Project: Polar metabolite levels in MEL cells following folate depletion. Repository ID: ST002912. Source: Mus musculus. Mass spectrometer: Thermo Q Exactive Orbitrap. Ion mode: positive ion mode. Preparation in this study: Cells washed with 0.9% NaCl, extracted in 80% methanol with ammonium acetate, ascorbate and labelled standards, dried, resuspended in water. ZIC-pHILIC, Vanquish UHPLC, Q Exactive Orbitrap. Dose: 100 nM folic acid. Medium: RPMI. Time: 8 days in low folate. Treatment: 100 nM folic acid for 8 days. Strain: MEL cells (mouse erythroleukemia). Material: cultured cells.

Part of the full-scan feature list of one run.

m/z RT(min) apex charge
111.008 9.61 3.9e5 -
97.028 9.61 1.9e5 -
288.092 9.61 9.3e4 -
326.108 9.63 1.9e5 -
200.076 9.65 6.9e5 -
84.043 9.65 5.4e5 -
482.107 9.65 4.7e5 -
668.140 9.65 3.0e5 -
384.114 9.65 2.8e5 -
284.530 9.65 1.9e5 -
307.083 9.65 1.7e5 -
266.122 9.65 1.5e5 -
506.092 9.65 1.1e5 -
264.107 9.67 2.4e5 -
77.022 9.69 7.0e5 -
76.020 9.69 6.4e5 -
282.081 9.69 5.4e5 -
522.070 9.69 4.7e5 -
180.087 9.69 3.3e5 -
312.090 9.69 2.8e5 -
333.076 9.69 2.0e5 -
309.129 9.70 2.1e5 -
637.157 9.72 6.8e5 -
308.056 9.72 5.6e5 -
291.064 9.72 5.3e5 -
142.032 9.72 2.7e5 -
466.099 9.72 2.1e5 -
393.291 9.72 1.4e5 -
291.640 9.74 5.6e5 -
508.111 9.76 5.9e5 -
308.236 9.76 5.5e5 -
290.080 9.76 5.2e5 -
431.119 9.76 4.6e5 -
250.093 9.76 3.7e5 -
519.178 9.76 2.5e5 -
382.087 9.76 2.5e5 -
433.331 9.76 2.1e5 -
406.115 9.76 1.7e5 -
400.080 9.78 8.6e4 -
538.072 9.78 7.4e4 -
493.091 9.80 4.1e5 -
494.160 9.80 2.6e5 -
420.072 9.80 2.0e5 -
362.039 9.82 3.5e5 -
529.113 9.82 8.2e4 -
333.060 9.84 7.1e5 -
421.110 9.84 4.9e5 -
395.161 9.84 3.9e5 -
407.115 9.84 3.1e5 -
470.144 9.84 2.7e5 -
545.128 9.84 2.7e5 -
345.078 9.84 2.2e5 -
353.097 9.84 2.1e5 -
535.121 9.85 6.7e4 -
509.092 9.85 5.6e4 -
369.072 9.85 5.5e4 -
427.106 9.87 6.7e5 1
103.058 9.87 6.0e5 -
480.113 9.87 5.3e5 1
264.047 9.87 4.5e5 -
263.049 9.87 4.2e5 -
351.032 9.87 2.1e5 -
356.588 9.87 1.9e5 -
445.072 9.89 7.8e4 -
297.588 9.91 3.9e5 -
263.054 9.91 3.2e5 -
264.054 9.91 2.6e5 -
367.095 9.91 2.3e5 -
317.083 9.93 2.8e5 -
516.126 9.93 2.4e5 1
184.087 9.95 7.8e5 -
389.121 9.95 6.9e5 -
446.068 9.95 5.9e5 -
294.580 9.95 1.8e5 -
318.177 9.95 1.7e5 -
560.078 9.99 6.0e5 -
227.034 9.99 4.0e5 -
266.087 9.99 3.9e5 -
309.129 9.99 2.5e5 -
102.128 9.99 2.5e5 -
111.092 9.99 2.4e5 -
319.044 9.99 2.2e5 -
441.137 9.99 1.8e5 -
266.115 9.99 1.8e5 -
279.686 9.99 1.8e5 -
327.008 9.99 1.6e5 -
482.198 9.99 1.3e5 -
490.176 9.99 1.2e5 -
479.131 9.99 1.0e5 -
452.394 9.99 1.0e5 -
298.039 10.02 5.9e5 -
340.027 10.02 4.4e5 -
199.021 10.02 2.8e5 -
359.117 10.02 2.2e5 -
274.069 10.02 1.9e5 -
256.013 10.02 1.9e5 -
291.069 10.02 1.7e5 -
284.032 10.02 1.4e5 -
281.062 10.02 1.3e5 -
263.002 10.02 1.3e5 -
374.096 10.02 1.2e5 -
368.056 10.02 9.3e4 -
302.233 10.02 8.3e4 -
351.041 10.04 3.1e5 -
452.082 10.04 8.2e4 -
148.079 10.06 4.5e5 -
814.237 10.06 3.5e5 -
611.102 10.06 3.3e5 -
895.257 10.06 2.9e5 -
194.066 10.06 2.7e5 -
178.043 10.06 2.6e5 -
162.076 10.06 2.5e5 -
195.123 10.06 2.4e5 -
348.024 10.06 2.3e5 1
302.063 10.06 2.0e5 1
313.143 10.06 1.3e5 -
300.645 10.06 1.2e5 -
312.098 10.06 1.1e5 -
451.022 10.06 1.1e5 -
383.038 10.06 1.0e5 -
476.160 10.06 8.4e4 -
268.103 10.06 8.2e4 -
506.014 10.06 8.1e4 -
435.101 10.06 8.1e4 -
285.119 10.06 7.9e4 -
280.189 10.06 7.6e4 -
473.189 10.06 7.4e4 -
297.043 10.06 7.4e4 -
260.076 10.06 7.1e4 -
280.118 10.06 7.0e4 -
383.217 10.06 7.0e4 -
347.121 10.06 6.5e4 -
356.279 10.06 6.5e4 -
524.056 10.06 6.2e4 -
276.166 10.06 6.0e4 -
262.139 10.06 6.0e4 -
260.114 10.06 5.9e4 -
424.363 10.06 5.8e4 -
494.094 10.06 5.8e4 -
512.415 10.06 5.7e4 -
390.073 10.06 5.6e4 -
267.090 10.06 5.5e4 -
305.029 10.08 1.9e5 -
323.002 10.08 1.2e5 -
289.051 10.08 6.3e4 -
132.066 10.10 4.0e5 -
895.461 10.10 2.5e5 -
360.150 10.10 2.4e5 1
213.018 10.10 2.2e5 -
90.091 10.10 2.0e5 -
271.103 10.10 1.6e5 -
813.683 10.10 1.6e5 -
248.076 10.10 1.5e5 -
238.092 10.10 1.5e5 -
329.005 10.10 1.4e5 -
420.332 10.10 1.1e5 -
256.075 10.10 1.1e5 -
252.144 10.10 8.8e4 -
365.104 10.10 8.7e4 -
308.062 10.10 8.6e4 -
311.185 10.10 8.1e4 -
448.362 10.10 7.9e4 -
364.064 10.10 7.2e4 -
263.087 10.10 6.9e4 -
254.175 10.10 6.9e4 -
438.379 10.10 6.7e4 -
297.058 10.10 6.5e4 -
302.085 10.10 6.3e4 -
352.054 10.10 6.3e4 -
350.071 10.10 6.3e4 -
283.190 10.10 6.2e4 -
286.113 10.10 6.1e4 -
389.111 10.10 6.1e4 -
300.092 10.10 6.0e4 -
345.140 10.10 5.9e4 -
306.075 10.12 8.1e4 -
450.018 10.14 7.7e5 -
158.165 10.14 4.0e5 -
814.055 10.14 3.9e5 -
130.159 10.14 3.7e5 -
88.076 10.14 3.6e5 -
282.118 10.14 2.6e5 1
178.009 10.14 2.2e5 -
895.659 10.14 2.1e5 -
284.053 10.14 1.7e5 -
450.005 10.14 1.7e5 1
120.065 10.14 1.6e5 -
90.055 10.14 1.5e5 -
519.178 10.14 1.5e5 -
491.032 10.14 1.5e5 1
531.136 10.14 1.4e5 -
292.141 10.14 1.2e5 -
127.061 10.14 1.2e5 -
326.071 10.14 1.1e5 -
909.151 10.14 1.1e5 -
389.167 10.14 1.0e5 -
375.198 10.14 9.4e4 -
511.096 10.14 9.0e4 -
256.175 10.14 8.4e4 -
328.125 10.14 8.3e4 -
